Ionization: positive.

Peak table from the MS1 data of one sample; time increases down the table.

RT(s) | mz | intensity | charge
228 | 596.172 | 3.8e1 | -
229 | 683.084 | 2.6e1 | -
229 | 634.566 | 2.2e1 | -
229 | 1246.192 | 1.0e1 | -
229 | 597.151 | 4.9e1 | 1
229 | 338.544 | 4.1e1 | -
229 | 1795.342 | 4.1e1 | -
229 | 924.631 | 3.0e1 | 2
229 | 724.055 | 2.7e1 | -
229 | 318.030 | 2.3e1 | -
229 | 607.102 | 1.6e1 | -
229 | 1186.271 | 1.6e1 | -
230 | 675.087 | 3.3e1 | 1
230 | 1213.188 | 1.9e1 | -
231 | 727.205 | 4.2e1 | -
231 | 728.198 | 2.4e1 | -
232 | 139.023 | 1.0e1 | -
233 | 186.960 | 3.0e1 | -
233 | 607.605 | 2.5e1 | -
234 | 1145.296 | 3.5e1 | -
234 | 1167.273 | 2.1e1 | -
234 | 600.612 | 1.8e1 | -
234 | 145.926 | 1.0e1 | -
234 | 592.099 | 2.9e1 | -
234 | 1199.216 | 2.9e1 | -
235 | 158.004 | 1.7e1 | -
235 | 349.145 | 1.0e1 | -
235 | 724.075 | 1.2e1 | -
236 | 209.156 | 4.5e1 | -
236 | 177.057 | 1.0e1 | -
236 | 667.081 | 4.0e1 | -
236 | 663.088 | 1.2e1 | -
237 | 545.047 | 4.3e1 | -
237 | 644.151 | 4.2e1 | -
237 | 773.207 | 1.3e1 | -
237 | 147.047 | 9.1e0 | -
237 | 710.089 | 1.1e1 | -
237 | 626.141 | 9.1e0 | -
238 | 447.089 | 2.0e1 | -
238 | 758.216 | 1.2e1 | -
239 | 757.226 | 3.5e1 | -
239 | 640.276 | 2.3e1 | -
239 | 169.978 | 1.7e1 | -
239 | 728.204 | 3.1e1 | -
240 | 291.176 | 3.1e1 | -
241 | 186.957 | 4.1e1 | -
241 | 765.864 | 1.3e1 | -
241 | 154.996 | 1.2e1 | -
242 | 209.153 | 2.8e1 | -
242 | 355.060 | 1.5e1 | -
243 | 338.056 | 2.5e1 | -
243 | 158.004 | 1.4e1 | -
243 | 182.984 | 1.1e1 | -
243 | 652.807 | 4.4e1 | 2
243 | 111.983 | 2.0e1 | -
243 | 115.965 | 1.5e1 | -
243 | 145.930 | 1.4e1 | -
244 | 901.649 | 1.4e1 | -
245 | 603.110 | 3.0e1 | -
245 | 667.078 | 2.8e1 | -
245 | 708.056 | 2.4e1 | -
245 | 331.555 | 2.1e1 | -
245 | 143.958 | 1.0e1 | -
245 | 580.151 | 1.2e1 | -
245 | 621.073 | 1.0e1 | -
247 | 787.227 | 4.2e1 | -
247 | 1070.140 | 3.9e1 | -
248 | 361.051 | 3.4e1 | -
248 | 612.157 | 2.3e1 | -
248 | 581.145 | 2.6e1 | -
248 | 613.169 | 1.4e1 | -
248 | 1179.167 | 1.2e1 | -
248 | 154.998 | 1.1e1 | -
249 | 471.087 | 5.0e1 | -
249 | 431.092 | 3.9e1 | -
249 | 151.040 | 4.6e1 | -
249 | 141.958 | 3.2e1 | -
249 | 115.969 | 1.4e1 | -
249 | 145.932 | 1.3e1 | -
250 | 111.982 | 1.4e1 | -
250 | 1066.151 | 1.2e1 | -
250 | 171.991 | 1.0e1 | -
251 | 1183.227 | 4.8e1 | -
251 | 330.551 | 3.1e1 | 2
251 | 610.266 | 2.9e1 | -
251 | 445.109 | 2.5e1 | -
251 | 1130.317 | 2.4e1 | -
251 | 591.603 | 2.1e1 | -
251 | 310.037 | 1.5e1 | -
251 | 331.557 | 1.3e1 | -
251 | 660.071 | 1.2e1 | -
251 | 619.074 | 4.9e1 | 1
251 | 1151.294 | 4.3e1 | -
251 | 592.107 | 3.6e1 | -
251 | 956.117 | 2.2e1 | -
251 | 156.961 | 1.0e1 | -
252 | 112.964 | 1.0e1 | -
253 | 181.052 | 4.8e1 | -
253 | 199.054 | 1.9e1 | -
253 | 111.986 | 1.8e1 | -
254 | 177.057 | 2.0e1 | -
255 | 757.222 | 2.1e1 | -
255 | 577.148 | 1.9e1 | -
256 | 610.268 | 3.7e1 | -
256 | 112.015 | 1.3e1 | -
256 | 139.026 | 9.1e0 | -
256 | 611.161 | 3.6e1 | -
257 | 186.960 | 3.1e1 | -
257 | 159.966 | 1.6e1 | -
258 | 529.047 | 3.6e1 | -
258 | 449.108 | 2.8e1 | -
258 | 595.884 | 2.3e1 | -
258 | 647.088 | 1.7e1 | -
258 | 1838.412 | 1.7e1 | -
258 | 533.168 | 1.1e1 | -
259 | 648.571 | 2.2e1 | -
259 | 1246.229 | 2.1e1 | -
259 | 1213.295 | 1.9e1 | -
259 | 112.959 | 1.2e1 | -
259 | 518.219 | 1.7e1 | -
260 | 279.169 | 1.7e1 | -
261 | 169.980 | 1.7e1 | -
261 | 493.061 | 1.0e1 | -
262 | 114.971 | 1.6e1 | -
262 | 112.017 | 1.5e1 | -
262 | 102.016 | 1.1e1 | -
262 | 158.004 | 1.6e1 | -
262 | 171.994 | 1.0e1 | -
263 | 117.937 | 9.6e0 | -
263 | 611.160 | 1.9e1 | -
263 | 115.965 | 1.7e1 | -
264 | 395.095 | 4.3e1 | -
264 | 755.179 | 3.1e1 | -
264 | 406.060 | 2.5e1 | -
264 | 169.975 | 1.7e1 | -
264 | 156.968 | 1.3e1 | -
265 | 812.123 | 2.8e1 | -
265 | 772.202 | 1.3e1 | -
266 | 464.129 | 3.7e1 | -
266 | 1435.319 | 2.0e1 | -
266 | 102.089 | 9.1e0 | -
266 | 1464.279 | 3.6e1 | -
266 | 788.573 | 2.6e1 | -
266 | 421.061 | 2.2e1 | -
266 | 651.609 | 2.2e1 | -
267 | 219.101 | 3.3e1 | -
267 | 786.215 | 2.3e1 | -
267 | 623.108 | 1.5e1 | -
267 | 141.958 | 3.6e1 | -
267 | 177.056 | 1.9e1 | -
268 | 577.160 | 1.6e1 | -
268 | 579.171 | 4.2e1 | 1
269 | 154.989 | 1.4e1 | -
269 | 737.087 | 2.3e1 | -
269 | 248.975 | 1.3e1 | -
269 | 102.093 | 1.1e1 | -
270 | 100.510 | 1.2e1 | -
271 | 339.074 | 1.6e1 | -
271 | 801.214 | 4.5e1 | -
271 | 110.015 | 1.0e1 | -
272 | 771.206 | 3.6e1 | -
272 | 158.008 | 1.4e1 | -
273 | 171.996 | 1.1e1 | -
273 | 279.170 | 3.8e1 | -
273 | 715.132 | 3.6e1 | -
273 | 564.359 | 3.2e1 | -
275 | 496.224 | 1.9e1 | -
275 | 145.934 | 1.3e1 | -
276 | 111.982 | 2.6e1 | -
277 | 112.014 | 2.7e1 | 1
277 | 114.970 | 1.3e1 | -
278 | 115.963 | 1.8e1 | -
279 | 565.145 | 1.6e1 | -
279 | 356.230 | 1.3e1 | -
280 | 670.176 | 4.9e1 | -
281 | 358.145 | 5.0e1 | -
281 | 538.228 | 4.9e1 | -
281 | 342.142 | 1.8e1 | -
281 | 139.990 | 9.6e0 | -
282 | 522.192 | 1.1e1 | -
282 | 609.185 | 2.2e1 | -
282 | 545.184 | 1.9e1 | -
282 | 100.507 | 1.2e1 | -
284 | 114.971 | 1.9e1 | -
285 | 950.119 | 2.8e1 | -
286 | 544.043 | 3.4e1 | -
287 | 110.019 | 1.3e1 | -
288 | 141.962 | 4.5e1 | -
290 | 186.960 | 3.9e1 | -
290 | 577.149 | 2.9e1 | 1
290 | 154.997 | 1.3e1 | -
290 | 595.168 | 5.1e1 | -
291 | 758.020 | 2.1e1 | 3
291 | 679.103 | 3.9e1 | -
291 | 1655.362 | 2.6e1 | -
291 | 428.568 | 2.0e1 | -
291 | 624.281 | 1.2e1 | -
291 | 139.988 | 1.0e1 | -
292 | 678.093 | 4.1e1 | -
292 | 800.204 | 4.0e1 | -
